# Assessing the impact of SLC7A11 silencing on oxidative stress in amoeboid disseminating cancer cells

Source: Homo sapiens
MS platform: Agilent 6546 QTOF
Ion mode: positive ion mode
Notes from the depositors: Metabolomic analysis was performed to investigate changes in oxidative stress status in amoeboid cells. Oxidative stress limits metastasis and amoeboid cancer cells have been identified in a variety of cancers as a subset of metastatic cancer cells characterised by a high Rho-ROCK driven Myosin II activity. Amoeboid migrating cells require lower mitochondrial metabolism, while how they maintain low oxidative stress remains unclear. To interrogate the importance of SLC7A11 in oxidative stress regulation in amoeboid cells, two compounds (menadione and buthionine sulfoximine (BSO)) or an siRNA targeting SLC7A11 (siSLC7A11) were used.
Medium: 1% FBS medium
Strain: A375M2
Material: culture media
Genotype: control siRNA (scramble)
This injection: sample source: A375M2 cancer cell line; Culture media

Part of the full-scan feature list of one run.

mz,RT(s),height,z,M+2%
117.056,300,4.1e4,-,-
281.122,300,3.5e4,1,-
128.985,300,3.2e4,-,-
137.086,300,2.1e4,-,-
235.117,300,1.8e4,1,-
401.099,300,1.8e4,1,-
310.058,300,1.5e4,1,-
380.012,300,1.4e4,1,-
571.952,300,1.4e4,1,-
566.842,300,1.3e4,-,-
429.028,300,1.0e4,1,-
450.115,300,9.8e3,-,-
582.172,300,9.2e3,1,-
240.132,300,8.8e3,-,-
599.045,300,8.2e3,-,-
317.993,300,7.1e3,-,-
173.011,300,6.8e3,-,-
363.153,301,3.7e4,1,-
108.080,301,3.5e4,-,-
112.050,301,3.4e4,-,-
417.971,301,2.3e4,1,-
466.986,301,1.8e4,-,-
218.938,301,1.8e4,-,-
135.067,301,1.7e4,-,-
100.990,301,1.7e4,-,-
358.043,301,1.2e4,-,-
332.191,301,1.1e4,1,-
599.039,301,7.8e3,-,-
577.062,301,7.5e3,1,-
439.952,301,7.4e3,-,-
290.959,301,6.9e3,-,-
266.032,301,6.5e3,-,-
615.914,301,6.2e3,-,-
102.045,301,6.1e3,-,-
642.949,301,6.1e3,-,-
227.101,301,5.6e3,-,-
286.174,302,3.1e4,1,-
226.043,302,2.3e4,-,-
385.133,302,1.3e4,1,-
220.035,302,1.2e4,-,-
593.931,302,8.7e3,1,-
401.994,302,6.9e3,-,-
220.944,302,6.7e3,-,-
252.142,302,5.8e3,-,-
330.200,303,3.2e4,1,9
110.975,303,2.6e4,-,-
288.970,303,1.2e4,-,-
220.027,304,1.9e4,1,-
352.159,304,1.1e4,-,-
113.008,304,9.7e3,-,-
332.039,304,6.8e3,-,-
348.911,304,6.2e3,-,-
326.928,305,1.1e4,-,-
214.927,306,1.1e4,-,-
122.059,306,9.7e3,-,-
304.948,307,1.7e4,-,-
342.894,307,1.4e4,-,-
258.107,307,1.3e4,-,-
200.928,308,6.4e3,-,-
204.121,309,3.4e4,-,-
130.085,310,3.5e4,-,-
199.106,310,5.9e3,-,-
316.122,310,5.6e3,-,-
486.068,311,1.6e4,-,-
662.031,311,8.1e3,-,-
227.138,311,7.7e3,-,-
294.140,312,3.5e4,1,-
254.148,312,1.3e4,-,-
147.112,312,8.6e3,-,-
112.075,312,7.2e3,-,-
110.096,312,6.1e3,-,-
199.070,313,1.3e4,-,-
470.100,313,5.9e3,-,-
280.088,314,1.5e4,-,-
246.932,314,7.1e3,-,-
102.091,314,5.8e3,-,-
150.055,315,3.9e4,-,-
102.054,315,2.8e4,-,-
195.075,315,6.9e3,-,-
104.999,315,6.7e3,-,-
153.065,315,5.7e3,-,-
104.052,316,3.8e4,1,-
180.929,316,1.3e4,-,-
300.177,316,6.2e3,-,-
363.967,317,9.8e3,-,-
376.891,317,8.4e3,-,-
174.123,317,7.1e3,-,-
604.789,317,6.7e3,-,-
102.925,318,1.8e4,-,-
229.153,318,1.1e4,-,-
230.889,318,7.6e3,-,-
176.970,319,4.1e4,-,-
314.180,319,3.6e4,1,-
428.827,319,2.1e4,-,-
198.939,319,1.9e4,1,28
116.940,320,2.0e4,-,-
126.935,320,7.8e3,-,-
171.112,320,6.9e3,-,-
374.903,321,1.4e4,-,-
237.083,321,1.1e4,-,-
140.949,321,1.0e4,-,-
246.933,321,6.3e3,-,-
372.869,323,8.8e3,-,-
117.930,323,7.5e3,-,-
368.874,323,6.2e3,-,-
252.864,323,5.8e3,-,-
158.080,324,8.1e3,-,-
154.964,324,6.9e3,-,-
258.881,324,6.4e3,-,-
136.921,324,5.6e3,-,-
330.927,325,8.8e3,-,-
215.101,326,1.1e4,-,-
352.908,327,7.0e3,-,-
922.003,328,1.1e4,1,-
554.790,329,6.0e3,-,-
286.058,332,5.5e3,-,-
398.873,334,6.0e3,-,-
450.809,335,7.5e3,-,-
588.823,336,1.2e4,-,-
352.015,336,9.9e3,-,-
164.919,336,6.7e3,-,-
334.865,337,7.7e3,-,-
394.851,337,6.6e3,-,-
418.877,339,1.4e4,-,-
610.805,339,1.2e4,-,-
543.954,339,1.0e4,-,-
268.015,339,8.7e3,-,-
242.915,340,2.5e4,-,-
434.843,340,2.0e4,-,-
170.057,340,1.1e4,-,-
440.859,342,1.1e4,-,-
285.176,342,1.1e4,-,-
367.992,343,3.0e4,-,-
202.923,343,2.0e4,-,-
352.015,343,1.3e4,-,-
155.087,343,7.2e3,-,-
236.908,343,5.6e3,-,-
154.091,343,5.6e3,-,-
263.195,344,1.5e4,-,-
389.974,344,1.0e4,-,-
632.787,344,9.2e3,-,-
465.959,344,7.5e3,-,-
487.940,344,5.5e3,-,-
170.048,345,1.0e4,-,-
521.973,345,7.6e3,-,-
216.053,346,1.5e4,1,-
383.959,346,1.1e4,-,-
565.935,346,7.7e3,-,-
220.944,346,7.0e3,-,-
521.067,346,5.8e3,-,-
330.033,347,1.4e4,1,-
374.903,347,8.7e3,-,-
399.108,347,7.4e3,-,-
654.768,347,6.5e3,-,-
462.841,347,5.5e3,-,-
176.065,348,2.0e4,1,-
456.825,348,1.2e4,-,-
477.105,348,9.4e3,-,-
432.235,348,9.3e3,-,-
132.109,349,2.1e4,-,-
332.023,349,6.6e3,-,-
347.014,350,8.0e3,-,-
323.123,350,6.9e3,-,-
301.142,352,2.2e4,-,-
499.085,352,1.3e4,-,-
374.911,352,1.0e4,-,-
115.075,352,9.7e3,-,-
285.164,352,8.6e3,1,-
412.861,353,3.7e4,-,-
340.881,353,6.0e3,-,-
133.104,356,2.4e4,-,-
594.837,357,6.0e3,-,-
223.067,358,3.4e4,1,-
396.894,358,1.8e4,-,-
245.049,358,7.6e3,-,-
200.075,358,5.6e3,-,-
370.126,358,5.5e3,-,-
328.098,359,8.2e3,-,-
308.064,361,7.7e3,-,-
258.978,361,5.8e3,-,-
113.070,362,2.7e4,-,-
436.976,362,6.5e3,-,-
239.032,362,5.7e3,-,-
456.923,362,5.5e3,-,-
414.995,363,1.7e4,-,-
431.058,363,7.6e3,-,-
201.086,364,3.0e4,1,-
362.073,364,1.2e4,-,-
434.941,364,1.1e4,-,-
604.887,364,1.1e4,-,-
620.949,364,6.1e3,-,-
642.929,364,6.0e3,-,-
428.924,365,2.7e4,1,-
236.997,365,2.5e4,-,-
423.005,365,1.5e4,1,-
390.965,365,8.8e3,-,-
124.990,365,8.5e3,-,-
198.961,365,8.0e3,-,-
444.987,365,7.8e3,-,-
139.002,365,7.7e3,-,-
626.868,365,7.7e3,-,-
412.958,365,7.4e3,-,-
412.948,365,6.6e3,-,-
180.075,366,3.5e4,-,-
450.906,366,9.8e3,-,-
111.007,366,8.9e3,-,-
444.890,366,8.8e3,-,-
210.104,366,8.4e3,-,-
582.905,366,6.3e3,-,-
598.968,366,6.1e3,-,-
230.980,367,7.6e3,-,-
502.095,369,6.9e3,1,-
220.944,369,5.8e3,-,-
126.936,370,6.0e3,-,-
288.074,371,7.2e3,-,-
214.926,373,9.0e3,-,-
110.974,375,1.8e4,-,-
354.923,375,8.0e3,-,-
441.162,375,7.1e3,1,-
370.889,377,7.8e3,-,-
220.067,377,6.0e3,-,-
332.942,378,1.7e4,-,-
156.980,378,1.3e4,-,-
428.096,378,8.7e3,-,-
138.969,378,7.8e3,-,-
273.161,378,5.6e3,-,-
237.083,380,7.4e3,-,-
198.095,381,2.1e4,-,-
129.101,382,3.3e4,-,-
286.021,382,1.3e4,-,-
169.104,382,1.0e4,-,-
683.975,383,1.3e4,-,-
519.921,384,1.1e4,-,-
171.120,384,8.7e3,-,-
689.990,384,6.3e3,-,-
118.085,384,6.1e3,-,-
152.031,385,2.7e4,1,-
174.012,385,1.4e4,-,-
214.001,385,1.3e4,-,-
365.939,385,1.2e4,-,-
215.101,385,9.4e3,-,-
514.028,385,8.5e3,-,-
457.023,385,7.2e3,1,-
104.106,385,7.0e3,-,-
143.117,385,6.6e3,-,-
541.902,385,6.3e3,-,-
144.047,385,5.9e3,-,-
473.000,386,3.3e4,1,-
167.996,386,2.5e4,-,-
426.079,386,1.6e4,-,-
198.023,386,1.1e4,-,-
494.980,386,8.9e3,-,-
343.042,386,8.3e3,-,-
459.013,386,6.1e3,-,-
152.018,386,6.0e3,-,-
415.063,386,5.6e3,-,-
439.111,387,3.5e4,1,-
297.037,387,3.1e4,1,-
140.001,387,3.0e4,-,-
121.990,387,2.4e4,-,-
327.981,387,1.6e4,1,23
381.905,387,1.3e4,-,-
102.054,387,1.3e4,-,-
170.099,387,9.9e3,-,-
327.065,387,9.6e3,1,-
252.142,387,9.5e3,-,-
124.023,387,8.4e3,-,-
410.101,387,8.0e3,1,-
461.093,387,8.0e3,-,-
189.049,387,6.4e3,-,-
555.121,387,6.1e3,-,-
977.068,387,5.8e3,-,-
254.112,388,2.3e4,-,-
423.133,388,1.4e4,1,23
266.079,388,1.2e4,-,-
779.129,388,1.1e4,1,-
668.008,388,7.3e3,1,-
170.029,388,6.0e3,-,-
157.068,389,2.3e4,-,-
705.956,389,8.1e3,-,-
653.020,389,7.5e3,-,-
210.103,390,2.1e4,-,-
227.132,390,7.5e3,-,-
646.020,390,7.0e3,-,-
470.055,391,1.6e4,-,-
136.038,391,1.3e4,-,-
249.083,391,1.2e4,-,-
317.089,391,9.5e3,-,-
955.087,391,8.1e3,1,-
244.127,391,7.7e3,-,-
508.013,392,2.8e4,1,-
211.096,392,2.2e4,1,-
286.174,392,1.6e4,-,-
111.062,392,8.2e3,-,-
214.926,392,7.5e3,-,-
277.077,393,3.5e4,-,-
661.994,393,2.6e4,1,-
124.036,393,9.6e3,-,-
181.105,394,2.5e4,1,-
276.093,395,2.2e4,-,-
250.102,395,9.0e3,-,-
228.122,395,7.7e3,-,-
311.076,395,6.4e3,-,-
472.056,395,5.6e3,-,-
310.078,396,2.8e4,1,-
182.043,396,2.1e4,-,-
933.107,396,7.6e3,-,-
646.027,396,5.8e3,-,-
210.104,397,2.0e4,-,-
523.979,397,1.5e4,1,-
408.035,397,6.7e3,-,-
278.081,397,6.3e3,-,-
298.868,397,5.7e3,-,-
151.047,398,7.6e3,-,-
196.916,399,6.0e3,-,-
699.941,400,9.8e3,-,-
471.056,400,5.7e3,-,-
272.158,401,3.9e4,1,-
150.054,401,1.8e4,-,-
587.199,401,1.8e4,1,-
167.080,401,1.4e4,-,-
139.086,401,1.2e4,-,-
112.050,401,7.5e3,-,-
581.184,402,3.9e4,1,9
757.146,402,3.1e4,1,-
164.081,402,1.8e4,-,-
779.124,402,1.3e4,-,-
472.044,402,1.0e4,-,-
228.104,402,9.8e3,-,-
795.092,402,9.4e3,1,-
763.161,402,9.0e3,1,-
101.070,402,8.7e3,-,-
852.298,402,8.3e3,1,-
157.078,402,7.7e3,-,-
741.169,402,5.8e3,-,-
249.053,403,1.8e4,-,-
492.046,403,1.7e4,-,-
108.043,403,1.2e4,-,-
603.166,403,9.2e3,1,-
785.143,403,6.6e3,-,-
123.067,404,2.9e4,-,-
107.072,404,1.5e4,-,-
120.055,404,1.5e4,-,-
105.044,404,1.4e4,-,-
157.096,404,1.4e4,-,-
213.085,404,1.3e4,-,-
137.046,404,1.2e4,-,-
153.081,404,1.0e4,-,-
540.157,404,9.8e3,-,-
112.038,404,9.5e3,-,-
122.059,404,9.2e3,-,-
139.049,404,8.5e3,-,-
207.122,404,8.5e3,-,-
574.218,404,6.3e3,-,-
162.074,404,5.6e3,-,-
136.086,405,1.9e4,-,-
253.078,405,1.6e4,1,-
445.005,405,1.4e4,-,-
153.039,405,7.2e3,-,-
263.112,405,6.4e3,-,-
115.086,405,5.6e3,-,-
241.153,406,2.8e4,1,-
108.055,406,1.6e4,-,-
111.054,406,1.3e4,-,-
495.031,406,1.1e4,-,-
138.101,406,8.7e3,-,-
202.179,406,8.3e3,-,-
304.184,406,7.6e3,-,-
174.122,406,6.7e3,-,-
218.090,406,5.6e3,-,-
155.068,406,5.6e3,-,-
529.995,407,8.5e3,-,-
204.133,408,2.4e4,-,-
325.086,408,1.0e4,-,-
112.086,408,8.3e3,-,-
613.156,408,7.2e3,-,-
463.144,408,6.8e3,-,-
216.053,409,2.4e4,-,-
202.923,409,1.4e4,-,-
116.070,409,1.3e4,-,-
344.128,409,1.0e4,-,-
196.124,409,8.8e3,-,-
254.159,409,7.9e3,-,-
169.132,409,7.7e3,-,-
514.074,409,6.5e3,-,-
332.022,409,6.1e3,-,-
599.321,410,3.6e4,1,-
256.175,410,2.8e4,1,-
158.091,410,2.6e4,-,-
258.143,410,2.4e4,1,-
176.064,410,2.2e4,-,-
175.118,410,2.0e4,-,-
174.110,410,1.3e4,-,-
142.085,410,1.3e4,-,-
213.122,410,1.1e4,-,-
224.101,410,9.0e3,-,-
114.102,410,8.6e3,-,-
300.434,410,6.3e3,-,-
438.239,410,6.2e3,-,-
399.108,411,1.0e4,1,-
